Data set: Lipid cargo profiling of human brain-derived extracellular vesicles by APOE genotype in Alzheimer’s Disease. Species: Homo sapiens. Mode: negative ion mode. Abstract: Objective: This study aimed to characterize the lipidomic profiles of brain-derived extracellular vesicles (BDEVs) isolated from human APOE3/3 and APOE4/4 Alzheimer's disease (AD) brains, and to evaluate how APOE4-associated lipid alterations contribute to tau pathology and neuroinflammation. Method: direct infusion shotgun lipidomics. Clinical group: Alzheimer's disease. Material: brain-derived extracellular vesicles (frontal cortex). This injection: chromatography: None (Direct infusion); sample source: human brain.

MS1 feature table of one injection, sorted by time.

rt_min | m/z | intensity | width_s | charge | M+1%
1.87 | 670.944 | 7.2e4 | 14 | - | -
1.87 | 752.562 | 7.0e4 | 6 | - | -
1.87 | 828.578 | 6.8e4 | 14 | - | -
1.87 | 640.949 | 6.7e4 | 4 | - | -
1.87 | 745.523 | 6.5e4 | 4 | - | -
1.87 | 592.363 | 9.7e4 | 21 | - | -
1.87 | 888.939 | 8.4e4 | 5 | - | -
1.87 | 856.932 | 7.8e4 | 12 | - | -
1.89 | 676.444 | 1.0e5 | 21 | - | -
1.89 | 728.906 | 7.8e4 | 4 | - | -
1.89 | 742.499 | 7.7e4 | 18 | - | -
1.89 | 634.337 | 7.3e4 | 17 | - | -
1.90 | 708.938 | 1.2e5 | 7 | - | -
1.90 | 750.938 | 1.2e5 | 29 | - | -
1.90 | 874.932 | 1.1e5 | 3 | - | -
1.90 | 601.953 | 1.0e5 | 32 | - | -
1.90 | 850.649 | 9.9e4 | 8 | - | -
1.91 | 631.509 | 7.5e4 | 7 | - | -
1.91 | 722.511 | 6.5e4 | 5 | - | -
1.91 | 760.949 | 6.2e4 | 8 | - | -
1.92 | 841.935 | 1.2e5 | 32 | - | -
1.92 | 734.943 | 1.1e5 | 34 | - | -
1.92 | 603.477 | 6.3e4 | 4 | - | -
1.93 | 809.433 | 6.7e4 | 5 | - | -
1.93 | 850.524 | 6.0e4 | 4 | - | -
1.94 | 949.531 | 5.4e4 | 5 | - | -
1.95 | 600.947 | 7.2e4 | 6 | - | -
1.95 | 640.950 | 6.7e4 | 11 | - | -
2.01 | 924.930 | 8.4e4 | 7 | - | -
2.01 | 714.502 | 6.5e4 | 2 | - | -
2.01 | 781.538 | 6.3e4 | 8 | - | -
2.01 | 810.441 | 1.1e5 | 16 | - | -
2.01 | 728.907 | 7.7e4 | 9 | - | -
2.01 | 939.838 | 5.2e4 | 4 | - | -
2.02 | 868.953 | 7.0e4 | 6 | - | -
2.02 | 699.480 | 6.5e4 | 5 | - | -
2.02 | 911.893 | 5.8e4 | 3 | - | -
2.03 | 700.941 | 1.2e5 | 34 | - | -
2.03 | 650.369 | 7.9e4 | 9 | - | -
2.04 | 638.954 | 5.4e4 | 10 | - | -
